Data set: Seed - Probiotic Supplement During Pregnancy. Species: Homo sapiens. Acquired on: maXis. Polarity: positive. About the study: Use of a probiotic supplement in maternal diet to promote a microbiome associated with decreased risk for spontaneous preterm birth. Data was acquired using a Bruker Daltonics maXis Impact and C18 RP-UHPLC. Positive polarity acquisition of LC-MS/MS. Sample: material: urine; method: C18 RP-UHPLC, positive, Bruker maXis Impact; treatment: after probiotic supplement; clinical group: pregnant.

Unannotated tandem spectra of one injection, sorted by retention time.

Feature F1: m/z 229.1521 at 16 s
strong (>30%): 114.065
medium (5-30%): 142.085 229.152 118.085 70.064 115.068
weak (<5%): 86.070 144.101 116.069 143.087 169.035 96.080 166.097 114.089

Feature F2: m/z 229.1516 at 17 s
strong (>30%): 114.065 142.084 229.152
medium (5-30%): 118.085 70.064 144.099 96.080 115.068 169.033
weak (<5%): 114.089 143.087 132.064 124.074 86.069

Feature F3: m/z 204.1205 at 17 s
strong (>30%): 85.028
medium (5-30%): 100.075 144.100 86.031 126.089 70.063 204.121 84.079 98.059
weak (<5%): 116.070 172.107 158.127 71.062 86.095

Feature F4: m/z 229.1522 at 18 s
strong (>30%): 142.085 229.152
medium (5-30%): 70.064 114.054 143.088 96.080
weak (<5%): 114.090 124.075 116.069 170.079 188.102 126.090 98.059 100.074

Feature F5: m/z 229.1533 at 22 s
strong (>30%): 142.085 229.153
medium (5-30%): 70.064 114.054 96.080 143.089
weak (<5%): 114.090 124.075 170.080 116.070 98.060 126.090

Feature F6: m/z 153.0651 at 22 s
strong (>30%): 153.065 108.044 110.059 136.039
medium (5-30%): 92.049 126.054 80.049 78.033 122.023
weak (<5%): 135.055 109.047 96.043 137.042 67.041

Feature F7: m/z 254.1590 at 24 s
strong (>30%): 195.112
medium (5-30%): 167.117 125.071 196.116 254.158 98.060
weak (<5%): 194.128 122.097 166.134 168.120 70.064 108.044 240.081 114.066

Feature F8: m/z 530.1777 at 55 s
strong (>30%): 188.072
medium (5-30%): 205.098 146.061 189.075
weak (<5%): 144.082 159.092 132.080 206.103 132.046 170.061 147.064

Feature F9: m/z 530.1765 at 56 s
strong (>30%): 188.072
medium (5-30%): 146.061 205.099 189.075
weak (<5%): 159.093 206.103 132.046 144.083 118.064 170.058 132.081 147.063

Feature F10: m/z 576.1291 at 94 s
strong (>30%): 397.072 236.025 218.015 254.036 415.083 192.035 327.103 174.024
medium (5-30%): 398.076 210.045 309.093 345.112 416.084 353.082

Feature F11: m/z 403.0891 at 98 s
strong (>30%): 224.031
medium (5-30%): 105.035 225.033 295.106
weak (<5%): 383.083 196.027 282.070 300.086 227.135 198.051 339.092 223.097 180.041 226.033

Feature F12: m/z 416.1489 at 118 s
strong (>30%): 259.077 130.051 277.088
medium (5-30%): 91.055 136.077 260.080 84.044 124.009 278.091 147.078 142.020 188.040 192.034 97.992

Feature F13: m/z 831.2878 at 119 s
strong (>30%): 567.176 259.077 568.179 277.088
medium (5-30%): 344.131 523.187 479.197 309.084 435.120 480.199 569.181 462.173 303.067 345.129

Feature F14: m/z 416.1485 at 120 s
strong (>30%): 259.077 130.051 277.088
medium (5-30%): 91.054 147.078 260.080 136.077 142.019 97.993 84.045 188.039 185.024 206.050 129.066

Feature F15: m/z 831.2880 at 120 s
strong (>30%): 567.177 259.078 568.181
medium (5-30%): 344.130 277.088 479.198 309.084 523.187 569.182 435.122 345.130 524.191
weak (<5%): 462.168 260.081

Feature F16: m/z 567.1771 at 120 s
strong (>30%): 259.077 277.088
medium (5-30%): 344.129 303.070 260.078 278.090 567.180 479.195 287.100 304.129 523.185
weak (<5%): 480.202 304.077 124.007

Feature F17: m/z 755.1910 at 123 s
strong (>30%): 259.077 567.177 277.088 287.102 344.131
medium (5-30%): 568.178 491.080 321.078 523.186 303.065 479.196 509.093 339.089 260.078

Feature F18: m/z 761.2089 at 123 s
strong (>30%): 287.102
medium (5-30%): 309.084 288.105 232.989
weak (<5%): 513.062 310.085 270.077 325.052 531.067 553.190 259.077 289.108 318.092 497.095

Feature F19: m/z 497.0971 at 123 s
strong (>30%): 287.102
medium (5-30%): 309.084 288.104 270.076 265.097 232.987 319.137 231.114 310.086
weak (<5%): 319.106 158.098 318.094 242.083 191.004

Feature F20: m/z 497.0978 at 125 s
strong (>30%): 287.103 309.084
medium (5-30%): 288.106 232.985 318.092 310.086 158.099 265.093 270.073 226.969 130.051 262.989
weak (<5%): 181.020 319.134

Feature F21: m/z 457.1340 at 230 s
strong (>30%): 278.176 279.180
medium (5-30%): 86.097 141.020 168.140
weak (<5%): 280.183 193.087 149.061 113.024 260.166 112.076 281.176 87.100 85.029

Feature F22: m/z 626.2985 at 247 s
strong (>30%): 528.330
medium (5-30%): 529.336 623.031 447.296 624.031 412.287 448.297 337.254
weak (<5%): 530.337 413.287 623.323 624.328 541.008 546.343

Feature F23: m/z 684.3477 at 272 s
strong (>30%): 355.175 199.023
medium (5-30%): 217.034 356.178 141.020 445.139 163.002 159.030 177.040 139.149
weak (<5%): 181.013 83.086 463.149 200.026

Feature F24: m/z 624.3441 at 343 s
strong (>30%): 622.029 255.212
medium (5-30%): 273.223 256.216 540.006 449.252 477.989
weak (<5%): 147.118 558.018 161.134 475.993 411.290 274.227 450.258

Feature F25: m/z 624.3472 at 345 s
strong (>30%): 622.029
medium (5-30%): 540.008
weak (<5%): 558.016 477.991 393.970 475.992 255.210 415.972 455.989 331.956 289.948 541.007

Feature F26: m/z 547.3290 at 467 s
strong (>30%): 375.174 509.281 376.178
medium (5-30%): 431.233 319.111 487.295 263.049 488.298 510.283 432.239
weak (<5%): 377.178 320.125 453.214 433.248

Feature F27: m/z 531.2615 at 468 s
strong (>30%): 531.262
medium (5-30%): 375.174
weak (<5%): 319.111 376.175 431.232

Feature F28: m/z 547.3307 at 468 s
strong (>30%): 375.173 509.281 319.110 431.235
medium (5-30%): 376.176 487.301 432.239 510.282 263.047 377.181
weak (<5%): 488.299 453.217 320.116

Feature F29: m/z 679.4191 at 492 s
strong (>30%): 679.417
medium (5-30%): 677.402

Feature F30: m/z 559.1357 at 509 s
strong (>30%): 559.130
medium (5-30%): 559.419

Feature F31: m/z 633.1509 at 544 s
strong (>30%): 633.151
medium (5-30%): 357.072
weak (<5%): 223.064 356.072 358.070 355.072 283.052 224.067 225.062 301.059 299.065 361.031 287.010 285.013

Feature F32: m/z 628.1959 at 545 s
strong (>30%): 355.073 223.065 356.072 299.064
medium (5-30%): 285.011 281.052 357.071 341.020 267.002 225.045 371.102 73.047 149.046 372.100

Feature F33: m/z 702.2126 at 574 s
strong (>30%): 355.071 356.073 223.066 359.027
medium (5-30%): 371.102 299.064 341.018 285.012 429.092 281.054 357.070 267.000 224.067 149.045

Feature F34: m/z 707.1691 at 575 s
strong (>30%): 707.168
weak (<5%): 357.072 355.072 299.060 268.998 359.030 356.072 341.020 282.054 225.063 281.053 223.066 301.063 287.008

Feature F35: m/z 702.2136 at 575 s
strong (>30%): 355.072 356.073 359.028 299.065
medium (5-30%): 371.099 223.065 281.055 357.069 341.017 429.089 285.011 360.030 225.046 267.002

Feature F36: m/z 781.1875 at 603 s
strong (>30%): 781.188
medium (5-30%): 355.072 357.068 356.073 299.066 223.066 431.088 371.104
weak (<5%): 373.099 360.034 281.053 361.025 343.018 301.060

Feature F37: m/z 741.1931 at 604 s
strong (>30%): 299.063 281.053 149.047 359.031 341.018
medium (5-30%): 167.057 225.043 147.066 355.073 300.065 360.030 221.086 415.039 239.096

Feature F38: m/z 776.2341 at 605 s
strong (>30%): 355.071 356.073
medium (5-30%): 299.064 371.103 281.054 267.001 429.089 341.019 149.045 359.034 223.068 285.014 430.089 372.106

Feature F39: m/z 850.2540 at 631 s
strong (>30%): 355.071 371.103 356.072
medium (5-30%): 429.089 299.063 223.065 281.053 359.029 357.069 341.021 372.102 445.121 285.011 297.085

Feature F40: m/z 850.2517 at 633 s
strong (>30%): 355.072 356.072 371.101
medium (5-30%): 359.030 223.065 299.064 429.090 281.053 357.070 341.020 285.011 445.122 430.088 267.000

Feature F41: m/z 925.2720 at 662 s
strong (>30%): 355.071 371.103 429.089 356.071 299.064 359.031
medium (5-30%): 357.069 341.019 445.122 430.088 372.104 223.065 281.052 373.099

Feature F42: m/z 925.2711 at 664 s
strong (>30%): 355.072 371.102 359.030 356.072
medium (5-30%): 429.090 299.065 357.071 281.053 341.020 223.065 430.092 372.104 360.030 445.120

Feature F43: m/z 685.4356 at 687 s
strong (>30%): 685.435
